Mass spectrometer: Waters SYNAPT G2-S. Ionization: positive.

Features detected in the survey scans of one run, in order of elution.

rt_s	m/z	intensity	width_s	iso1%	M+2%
625	332.331	1.3e3	238	-	-
625	349.271	1.1e3	13	-	-
625	182.058	6.4e2	76	-	-
625	149.108	5.6e2	65	-	-
625	410.852	5.6e2	36	-	-
625	103.076	4.8e2	96	-	-
625	294.938	4.7e2	76	-	-
625	192.113	4.5e2	113	-	-
625	356.191	3.9e2	33	-	-
625	152.022	3.2e2	48	-	-
630	370.870	5.2e2	104	-	-
630	220.108	4.1e2	25	-	-
630	143.959	2.7e2	60	-	-
633	420.884	9.8e2	125	-	-
633	333.151	6.1e2	144	-	-
633	150.977	5.4e2	225	-	-
633	708.806	4.3e2	40	-	-
633	845.696	3.4e2	40	-	-
633	132.079	3.2e2	36	-	-
633	277.177	2.9e2	35	-	-
633	376.215	2.4e2	36	-	-
637	273.094	2.1e3	234	17	-
637	229.068	7.3e2	134	-	-
637	139.087	6.0e2	118	-	-
637	224.029	5.4e2	141	-	-
637	163.123	4.6e2	100	-	-
637	133.077	4.6e2	141	-	-
637	750.782	4.2e2	28	-	-
637	164.105	3.4e2	25	-	-
637	184.112	3.3e2	71	-	-
637	556.769	3.1e2	28	-	-
637	388.392	2.2e2	36	-	-
642	213.146	1.2e3	257	-	-
642	514.873	8.0e2	101	-	-
642	610.180	7.9e2	90	-	-
642	135.003	7.3e2	245	-	-
642	152.119	7.2e2	209	-	-
642	702.862	4.8e2	117	-	-
642	114.092	4.4e2	181	-	-
642	802.797	3.9e2	69	-	-
642	161.019	3.5e2	44	-	-
642	214.112	3.4e2	48	-	-
642	206.191	3.1e2	28	-	-
642	171.063	3.1e2	20	-	-
642	261.148	2.6e2	16	-	-
645	553.378	2.1e3	12	-	-
645	243.120	1.3e3	245	-	-
645	233.078	1.1e3	237	-	-
645	550.900	7.9e2	12	80	-
645	745.594	6.6e2	48	-	-
645	152.082	4.7e2	210	-	-
645	787.583	4.4e2	61	-	-
645	151.087	4.4e2	158	-	-
645	399.248	4.2e2	44	-	-
645	221.163	4.1e2	40	-	-
645	204.124	3.5e2	101	-	-
645	235.131	3.3e2	44	-	-
645	724.773	3.3e2	28	-	-
645	191.030	3.2e2	120	-	-
645	561.365	3.2e2	56	-	-
645	327.227	2.9e2	35	-	-
645	317.138	2.3e2	56	-	-
650	245.099	1.5e3	185	-	-
650	285.130	6.0e2	222	-	-
650	572.831	4.7e2	81	-	-
650	333.333	3.8e2	68	-	-
650	362.150	2.9e2	20	-	-
650	217.145	2.6e2	28	-	-
653	255.120	7.5e2	113	-	-
653	650.848	7.1e2	105	-	-
653	274.171	6.6e2	213	-	-
653	761.570	5.8e2	28	44	-
653	147.092	5.2e2	93	-	-
653	642.818	5.0e2	84	-	-
653	167.081	4.9e2	28	-	-
653	190.109	3.7e2	121	-	-
653	557.094	3.0e2	28	-	-
653	373.215	2.7e2	36	-	-
653	818.669	2.2e2	92	-	-
658	201.074	1.6e3	250	-	-
658	187.095	7.7e2	56	-	-
658	421.145	4.0e2	101	-	-
658	180.067	2.5e2	40	-	-
658	360.839	2.0e2	25	-	-
662	579.923	1.5e3	12	-	-
662	261.131	1.3e3	186	-	-
662	301.162	1.1e3	222	-	-
662	255.058	4.2e2	109	-	-
662	624.846	4.1e2	160	-	-
662	269.137	4.0e2	71	-	-
662	100.076	3.7e2	43	-	-
662	705.519	3.3e2	25	-	-
662	182.190	3.0e2	28	-	-
662	399.307	2.8e2	36	-	-
662	292.072	2.2e2	36	-	-
665	588.807	4.6e2	121	-	-
665	191.129	4.3e2	148	-	-
665	610.189	4.1e2	20	-	-
665	556.861	4.0e2	20	-	-
665	329.158	4.0e2	68	-	-
